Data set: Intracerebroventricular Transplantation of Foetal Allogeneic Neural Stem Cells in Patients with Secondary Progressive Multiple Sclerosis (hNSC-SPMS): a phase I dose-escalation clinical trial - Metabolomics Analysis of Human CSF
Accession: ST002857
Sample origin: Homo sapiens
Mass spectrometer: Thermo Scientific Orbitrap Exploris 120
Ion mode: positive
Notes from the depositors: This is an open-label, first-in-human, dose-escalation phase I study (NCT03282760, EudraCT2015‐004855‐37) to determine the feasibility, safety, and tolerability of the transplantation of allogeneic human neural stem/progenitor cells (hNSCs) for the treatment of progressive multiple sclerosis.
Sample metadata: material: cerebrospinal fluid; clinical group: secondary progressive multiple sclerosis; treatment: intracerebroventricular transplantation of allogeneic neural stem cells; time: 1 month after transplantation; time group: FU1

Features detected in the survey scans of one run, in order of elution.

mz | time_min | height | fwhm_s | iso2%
158.9641 | 2.40 | 4.0e5 | 5 | -
135.0029 | 2.40 | 3.8e5 | 1 | -
816.5884 | 2.40 | 3.7e5 | 1 | -
443.0313 | 2.40 | 3.1e5 | 1 | -
790.5728 | 2.40 | 3.0e5 | 1 | -
190.0714 | 2.40 | 2.8e5 | 2 | -
415.0867 | 2.40 | 2.0e5 | 1 | -
764.5571 | 2.40 | 1.6e5 | 1 | -
365.1360 | 2.40 | 1.5e5 | 2 | -
270.9777 | 2.40 | 1.5e5 | 1 | -
856.5834 | 2.40 | 1.3e5 | 3 | -
427.0678 | 2.40 | 1.2e5 | 1 | -
294.9390 | 2.40 | 1.2e5 | 5 | -
544.3378 | 2.40 | 9.8e4 | 4 | -
140.0682 | 2.40 | 9.4e4 | 4 | -
835.6670 | 2.40 | 9.3e4 | 1 | -
792.5897 | 2.40 | 8.7e4 | 1 | -
171.9430 | 2.40 | 6.5e4 | 1 | -
756.5519 | 2.40 | 6.5e4 | 2 | -
393.1055 | 2.40 | 6.4e4 | 1 | -
555.0798 | 2.40 | 5.7e4 | 2 | -
901.5748 | 2.40 | 5.4e4 | 4 | -
918.5425 | 2.40 | 5.4e4 | 4 | -
169.0522 | 2.40 | 5.1e4 | 1 | -
842.6032 | 2.40 | 4.8e4 | 2 | -
207.0329 | 2.40 | 4.8e4 | 1 | -
768.5526 | 2.40 | 4.7e4 | 4 | -
298.0817 | 2.41 | 6.5e5 | 4 | -
149.0449 | 2.41 | 4.7e5 | 2 | -
168.0550 | 2.41 | 7.6e4 | 1 | -
355.2844 | 2.41 | 6.3e5 | 1 | -
89.5068 | 2.41 | 3.6e5 | 9 | -
463.2645 | 2.41 | 1.4e5 | 1 | -
383.2041 | 2.42 | 3.9e5 | 1 | -
110.5218 | 2.42 | 1.5e5 | 2 | -
239.0950 | 2.42 | 5.6e5 | 1 | -
87.0917 | 2.42 | 4.9e5 | 2 | -
370.0568 | 2.42 | 1.6e5 | 4 | -
820.5823 | 2.42 | 1.4e5 | 1 | -
82.0482 | 2.42 | 9.4e4 | 2 | -
